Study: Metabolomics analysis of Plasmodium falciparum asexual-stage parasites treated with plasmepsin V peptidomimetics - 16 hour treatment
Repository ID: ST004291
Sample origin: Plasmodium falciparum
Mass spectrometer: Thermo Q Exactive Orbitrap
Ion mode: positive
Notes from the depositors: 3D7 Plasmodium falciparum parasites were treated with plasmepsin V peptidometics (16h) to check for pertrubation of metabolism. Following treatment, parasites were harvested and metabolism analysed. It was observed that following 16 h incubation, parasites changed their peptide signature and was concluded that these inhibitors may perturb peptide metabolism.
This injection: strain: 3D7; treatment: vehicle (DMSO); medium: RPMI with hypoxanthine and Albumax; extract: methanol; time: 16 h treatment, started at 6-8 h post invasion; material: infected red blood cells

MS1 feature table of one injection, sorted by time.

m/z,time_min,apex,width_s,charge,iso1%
813.681,10.82,7.6e4,18,1,60
740.383,10.82,7.2e4,8,-,-
625.402,10.82,7.0e4,11,-,-
698.392,10.82,6.6e4,13,-,-
387.994,10.82,6.4e4,11,-,-
979.763,10.82,6.1e4,21,-,-
877.345,10.82,4.9e4,8,-,-
449.994,10.82,3.8e4,6,-,-
358.892,10.84,7.3e4,16,-,-
442.901,10.84,7.0e4,7,-,-
132.090,10.84,6.7e4,10,-,-
667.393,10.84,5.7e4,7,-,-
866.351,10.84,4.2e4,12,-,-
212.079,10.86,9.9e4,32,-,-
184.072,10.86,6.5e4,18,-,-
277.104,10.86,4.9e4,12,-,-
843.301,10.86,4.7e4,18,-,-
790.319,10.86,4.4e4,4,-,-
129.102,10.86,3.9e4,8,-,-
106.971,10.86,3.7e4,22,-,-
227.114,10.87,8.1e4,11,-,-
212.033,10.87,6.7e4,35,-,-
384.187,10.87,6.1e4,14,-,-
405.199,10.87,4.9e4,18,-,-
572.421,10.87,4.5e4,4,-,-
470.399,10.87,4.2e4,11,-,-
212.056,10.89,7.9e4,7,-,-
751.374,10.89,5.6e4,8,-,-
615.182,10.89,5.1e4,11,-,-
199.169,10.89,5.0e4,6,-,-
340.192,10.89,4.4e4,7,-,-
581.838,10.89,4.0e4,7,-,-
340.314,10.89,3.3e4,7,-,-
214.082,10.90,1.1e5,14,-,-
236.180,10.90,4.1e4,8,-,-
173.042,10.92,1.1e5,15,-,-
612.837,10.94,6.2e4,7,-,-
452.359,10.94,5.3e4,28,-,-
592.831,10.94,4.9e4,12,-,-
497.855,10.94,4.0e4,8,-,-
800.810,10.95,2.4e5,73,-,-
663.847,10.95,1.3e5,53,-,-
968.774,10.95,1.2e5,61,-,-
853.792,10.95,8.7e4,6,-,-
1220.718,10.95,5.4e4,15,-,-
1063.744,10.95,4.8e4,6,-,-
208.939,10.95,3.3e4,23,-,-
318.899,10.97,3.0e5,124,-,-
842.801,10.97,1.6e5,47,-,-
1010.764,10.97,1.1e5,27,-,-
1021.756,10.97,7.2e4,12,-,-
1074.735,10.97,6.6e4,5,-,-
475.873,10.97,5.6e4,12,-,-
1041.765,10.97,5.2e4,7,-,-
614.809,10.97,4.9e4,11,-,-
172.116,10.97,4.7e4,5,-,-
703.498,10.97,4.2e4,9,-,-
183.065,10.97,4.1e4,8,-,-
885.794,10.97,4.1e4,9,-,-
272.233,10.97,4.0e4,13,-,-
633.347,10.97,3.7e4,7,-,-
747.829,10.98,1.3e5,54,-,-
926.784,10.98,1.1e5,53,-,-
811.801,10.98,7.8e4,13,-,-
677.209,10.98,6.9e4,27,-,-
393.864,10.98,6.7e4,15,-,-
780.801,10.98,6.3e4,7,-,-
801.310,10.98,5.4e4,22,-,-
717.830,10.98,4.7e4,10,-,-
249.205,10.98,3.5e4,35,-,-
831.810,11.00,1.1e5,30,-,-
822.792,11.00,9.0e4,17,-,-
957.783,11.00,8.1e4,25,-,-
906.773,11.00,7.6e4,21,-,-
1262.712,11.00,3.9e4,5,-,-
600.405,11.00,3.9e4,11,-,-
884.793,11.02,2.1e5,68,-,-
643.837,11.02,1.0e5,30,-,-
946.791,11.02,7.4e4,56,-,-
790.320,11.02,4.3e4,5,-,-
177.054,11.02,3.8e4,11,-,-
1116.734,11.02,3.7e4,8,-,-
885.291,11.02,3.6e4,7,-,-
705.837,11.03,1.4e5,54,-,-
789.819,11.03,1.4e5,59,-,-
727.819,11.03,9.0e4,14,-,-
289.158,11.03,4.9e4,9,-,-
229.181,11.05,9.8e4,117,-,-
664.349,11.05,5.4e4,8,-,-
466.845,11.05,5.3e4,9,-,-
212.061,11.05,5.0e4,7,-,-
759.320,11.05,4.5e4,11,-,-
247.092,11.05,4.2e4,4,-,-
717.329,11.05,3.7e4,27,-,-
738.810,11.06,9.9e4,28,-,-
948.767,11.06,5.2e4,8,-,-
302.565,11.06,4.1e4,13,-,-
462.850,11.06,3.8e4,14,-,-
814.686,11.06,3.8e4,30,-,-
990.754,11.08,6.1e4,14,-,-
1032.746,11.08,4.8e4,5,-,-
227.131,11.08,4.7e4,7,-,-
698.789,11.08,4.4e4,14,-,-
843.801,11.08,3.5e4,14,-,-
758.819,11.10,1.7e5,16,-,-
212.133,11.10,8.5e4,4,-,-
174.112,11.10,6.5e4,14,-,-
166.975,11.10,4.8e4,8,-,-
412.795,11.10,3.7e4,10,-,-
674.836,11.11,1.6e5,27,-,-
300.204,11.11,9.1e4,13,-,-
506.873,11.11,6.7e4,20,-,-
495.882,11.11,6.5e4,8,-,-
185.042,11.11,4.0e4,9,-,-
157.061,11.11,3.8e4,5,-,-
215.129,11.11,3.8e4,8,-,-
172.040,11.13,2.0e5,11,-,-
256.059,11.13,7.7e4,39,-,-
251.164,11.13,7.0e4,6,-,-
999.775,11.13,6.8e4,19,-,-
234.015,11.13,4.9e4,5,-,-
150.036,11.13,4.5e4,8,-,-
387.248,11.13,4.4e4,10,-,-
134.035,11.13,4.3e4,11,-,-
239.127,11.13,3.9e4,11,-,-
167.107,11.13,3.7e4,7,-,-
464.882,11.14,2.1e5,83,-,-
769.810,11.14,9.1e4,17,-,-
435.854,11.14,4.7e4,9,-,-
749.364,11.14,4.1e4,12,-,-
285.241,11.16,4.3e4,7,-,-
559.855,11.18,6.9e4,19,-,-
780.802,11.18,4.6e4,7,-,-
405.950,11.18,4.0e4,5,-,-
676.372,11.18,3.9e4,7,-,-
151.057,11.18,3.8e4,9,-,-
162.112,11.19,1.8e5,15,-,-
138.055,11.19,1.3e5,12,-,-
100.112,11.19,1.0e5,26,-,-
245.186,11.19,1.0e5,42,-,-
194.022,11.19,3.3e4,8,-,-
104.053,11.21,1.9e5,14,-,-
472.377,11.21,7.9e4,28,-,-
212.116,11.23,1.1e5,83,-,-
340.302,11.23,9.3e4,27,-,-
212.068,11.23,7.5e4,39,-,-
212.134,11.23,6.0e4,5,-,-
422.891,11.23,4.2e4,16,-,-
937.774,11.24,7.7e4,31,-,-
227.199,11.26,7.3e4,39,-,-
1105.736,11.26,4.1e4,11,-,-
885.795,11.26,3.9e4,14,-,-
102.127,11.26,3.8e4,8,-,-
227.079,11.27,2.0e5,16,1,12
247.166,11.27,7.0e4,62,-,-
453.409,11.27,6.8e4,11,-,-
212.122,11.27,5.3e4,13,-,-
158.154,11.27,5.0e4,37,-,-
340.315,11.27,4.3e4,14,-,-
212.175,11.27,3.4e4,10,-,-
234.096,11.29,2.6e5,13,-,-
186.112,11.29,1.9e5,14,-,-
256.079,11.29,8.4e4,12,-,-
133.072,11.29,5.6e4,11,-,-
226.180,11.29,4.5e4,13,-,-
163.133,11.29,3.5e4,13,-,-
592.800,11.31,7.7e4,10,-,-
632.847,11.32,2.6e5,77,1,18
466.842,11.32,7.0e4,5,-,-
1063.747,11.32,5.0e4,7,-,-
212.052,11.32,4.5e4,12,-,-
548.865,11.34,2.1e5,81,-,-
402.882,11.34,1.8e5,81,-,-
610.864,11.34,1.4e5,82,-,-
873.801,11.34,1.0e5,46,-,-
251.069,11.34,8.7e4,13,-,-
155.054,11.34,6.7e4,13,-,-
340.203,11.34,5.6e4,23,-,-
173.081,11.34,5.2e4,8,-,-
360.892,11.34,4.4e4,12,-,-
526.883,11.35,2.6e5,88,-,-
778.828,11.35,1.2e5,77,-,-
462.349,11.35,7.6e4,9,-,-
413.790,11.35,6.0e4,29,-,-
236.180,11.35,4.3e4,6,-,-
801.813,11.35,3.6e4,7,-,-
621.855,11.37,1.3e5,55,-,-
424.864,11.37,1.3e5,77,-,-
1083.754,11.37,4.5e4,17,-,-
623.829,11.37,4.1e4,7,-,-
249.061,11.37,3.7e4,14,-,-
214.118,11.37,3.4e4,9,-,-
380.874,11.39,2.3e5,87,-,-
1021.756,11.39,6.2e4,13,-,-
698.790,11.39,4.0e4,19,-,-
398.884,11.40,3.8e4,14,-,-
862.809,11.42,7.8e4,33,-,-
658.773,11.42,7.7e4,28,-,-
801.311,11.42,3.7e4,8,-,-
380.900,11.43,2.0e5,93,-,-
